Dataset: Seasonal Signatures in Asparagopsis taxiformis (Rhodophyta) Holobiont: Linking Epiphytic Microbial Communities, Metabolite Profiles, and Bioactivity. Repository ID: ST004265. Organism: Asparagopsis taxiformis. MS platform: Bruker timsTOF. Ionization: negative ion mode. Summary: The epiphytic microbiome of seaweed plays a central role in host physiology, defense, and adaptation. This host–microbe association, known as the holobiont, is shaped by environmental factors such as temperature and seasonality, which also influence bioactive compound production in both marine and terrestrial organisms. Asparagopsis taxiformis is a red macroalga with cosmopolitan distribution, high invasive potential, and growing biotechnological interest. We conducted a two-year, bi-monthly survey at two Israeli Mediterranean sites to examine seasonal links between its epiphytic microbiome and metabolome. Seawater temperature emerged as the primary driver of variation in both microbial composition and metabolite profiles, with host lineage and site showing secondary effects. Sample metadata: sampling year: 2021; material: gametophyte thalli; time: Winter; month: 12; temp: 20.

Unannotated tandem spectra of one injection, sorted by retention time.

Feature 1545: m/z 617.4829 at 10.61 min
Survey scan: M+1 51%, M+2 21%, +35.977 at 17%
363.1856 ... 78;
364.1891 ... 25;
365.1858 ... 8;
531.3727 ... 100;
532.3758 ... 21;
533.3716 ... 7;
601.4497 ... 75;
602.4559 ... 34;
603.4553 ... 10;
604.4501 ... 5;
617.4807 ... 32

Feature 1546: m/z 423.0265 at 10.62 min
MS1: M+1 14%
109.0303 ... 100;
365.1718 ... 46

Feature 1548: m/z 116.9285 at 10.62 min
100.9260 ... 22;
116.9286 ... 100

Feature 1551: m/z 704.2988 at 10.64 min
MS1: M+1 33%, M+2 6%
312.2898 ... 4;
641.5734 ... 17;
642.5759 ... 100;
643.5739 ... 49;
644.5775 ... 13;
645.5836 ... 3

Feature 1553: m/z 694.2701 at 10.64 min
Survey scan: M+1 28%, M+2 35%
533.3628 ... 97;
677.4537 ... 100

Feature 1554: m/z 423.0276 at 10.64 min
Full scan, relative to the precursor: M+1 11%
116.9314 ... 62;
365.1656 ... 100

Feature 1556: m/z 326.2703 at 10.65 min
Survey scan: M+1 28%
261.1182 ... 100

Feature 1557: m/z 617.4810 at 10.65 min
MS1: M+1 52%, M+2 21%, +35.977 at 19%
363.1841 ... 100;
364.1860 ... 36;
365.1857 ... 5;
381.1923 ... 7;
468.2259 ... 6;
531.3724 ... 70;
531.4062 ... 7;
532.3772 ... 37;
533.3788 ... 11;
547.3646 ... 6;
601.4505 ... 83;
602.4525 ... 39;
603.4535 ... 10;
617.4862 ... 41

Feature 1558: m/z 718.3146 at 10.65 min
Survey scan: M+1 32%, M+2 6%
312.2903 ... 100;
313.2944 ... 21;
578.2667 ... 2;
716.5955 ... 4

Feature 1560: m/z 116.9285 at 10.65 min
100.9257 ... 38;
116.9287 ... 100

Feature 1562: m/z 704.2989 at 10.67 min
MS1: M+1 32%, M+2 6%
312.2906 ... 5;
641.5726 ... 22;
642.5754 ... 100;
643.5744 ... 46;
644.5748 ... 15;
645.5759 ... 2

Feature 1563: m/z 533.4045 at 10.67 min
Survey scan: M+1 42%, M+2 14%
473.3854 ... 100;
474.3871 ... 35;
475.3898 ... 8

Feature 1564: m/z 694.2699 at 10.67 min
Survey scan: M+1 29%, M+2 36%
112.9858 ... 100;
217.1038 ... 95;
677.4498 ... 98

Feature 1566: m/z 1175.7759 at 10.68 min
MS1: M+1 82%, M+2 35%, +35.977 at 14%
1173.7617 ... 11;
1175.7743 ... 100

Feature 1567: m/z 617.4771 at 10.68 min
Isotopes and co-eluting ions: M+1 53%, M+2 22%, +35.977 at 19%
363.1847 ... 100;
364.1823 ... 35;
365.1830 ... 8;
382.1990 ... 9;
531.3726 ... 84;
532.3589 ... 10;
532.3751 ... 27;
533.3748 ... 7;
601.4513 ... 98;
602.4539 ... 34;
603.4557 ... 12;
617.4859 ... 33

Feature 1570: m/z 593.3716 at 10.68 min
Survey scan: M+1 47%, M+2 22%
116.9285 ... 33;
161.0993 ... 43;
531.3701 ... 11;
533.3509 ... 100;
534.3589 ... 34;
535.3528 ... 10

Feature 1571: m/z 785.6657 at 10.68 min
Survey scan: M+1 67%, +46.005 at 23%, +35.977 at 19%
253.0930 ... 6;
253.2169 ... 100;
254.2220 ... 15;
311.2855 ... 7;
489.3087 ... 17;
490.3046 ... 6;
531.3693 ... 24;
699.5591 ... 9;
725.5239 ... 8;
726.5184 ... 9;
769.6244 ... 7;
769.6424 ... 9;
770.6421 ... 5;
785.6722 ... 69

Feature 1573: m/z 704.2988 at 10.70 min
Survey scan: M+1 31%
312.2917 ... 4;
641.5706 ... 16;
642.5749 ... 100;
643.5751 ... 44;
644.5760 ... 13

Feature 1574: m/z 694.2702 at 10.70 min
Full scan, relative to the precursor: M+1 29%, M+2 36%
218.8287 ... 100

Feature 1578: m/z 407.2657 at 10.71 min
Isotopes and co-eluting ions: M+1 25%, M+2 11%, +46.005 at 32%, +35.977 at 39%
389.2555 ... 100;
390.2604 ... 17;
407.2619 ... 25

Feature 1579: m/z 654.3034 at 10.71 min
112.9857 ... 61;
116.9297 ... 7;
118.9923 ... 37;
162.9825 ... 100;
163.9818 ... 11;
216.9154 ... 8;
312.2904 ... 49;
313.2917 ... 9;
363.1898 ... 10;
496.9734 ... 8;
567.2469 ... 8;
618.4868 ... 7

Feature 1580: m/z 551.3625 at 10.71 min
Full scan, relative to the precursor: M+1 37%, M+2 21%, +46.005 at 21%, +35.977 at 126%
310.2418 ... 18;
533.3508 ... 100;
534.3533 ... 72

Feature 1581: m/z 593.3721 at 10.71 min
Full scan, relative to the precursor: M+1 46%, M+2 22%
116.9287 ... 50;
161.1008 ... 64;
531.3720 ... 14;
533.3536 ... 100;
534.3546 ... 39;
535.3511 ... 18

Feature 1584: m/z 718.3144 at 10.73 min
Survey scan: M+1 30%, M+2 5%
312.2910 ... 100;
313.2943 ... 23;
314.2915 ... 3;
578.2676 ... 2;
716.6008 ... 3

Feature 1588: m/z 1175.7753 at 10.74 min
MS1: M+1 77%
1173.7698 ... 9;
1175.7739 ... 100

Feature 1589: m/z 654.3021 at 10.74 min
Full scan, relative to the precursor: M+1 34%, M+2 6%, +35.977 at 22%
112.9862 ... 17;
118.9920 ... 67;
126.9055 ... 7;
135.0031 ... 5;
162.9826 ... 100;
163.9864 ... 7;
195.0232 ... 6;
312.2892 ... 53;
313.2920 ... 12;
314.2985 ... 4;
314.3391 ... 4;
618.4810 ... 4

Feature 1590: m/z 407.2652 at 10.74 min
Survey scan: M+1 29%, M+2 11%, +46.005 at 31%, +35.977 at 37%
389.2582 ... 94;
390.2473 ... 36;
407.2655 ... 100

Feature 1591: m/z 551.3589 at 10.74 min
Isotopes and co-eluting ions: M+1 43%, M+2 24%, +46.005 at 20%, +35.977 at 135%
532.3710 ... 12;
533.3506 ... 100;
534.3583 ... 28;
535.3549 ... 12

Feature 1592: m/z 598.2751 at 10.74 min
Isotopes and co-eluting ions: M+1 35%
116.9295 ... 8;
163.1024 ... 7;
533.3524 ... 100;
534.3544 ... 40;
535.3526 ... 38;
536.3569 ... 9;
598.2752 ... 10

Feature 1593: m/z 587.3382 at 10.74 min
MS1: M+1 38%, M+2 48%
112.9852 ... 45;
255.2321 ... 40;
533.3510 ... 100;
534.3516 ... 23;
534.3577 ... 24;
535.3513 ... 40
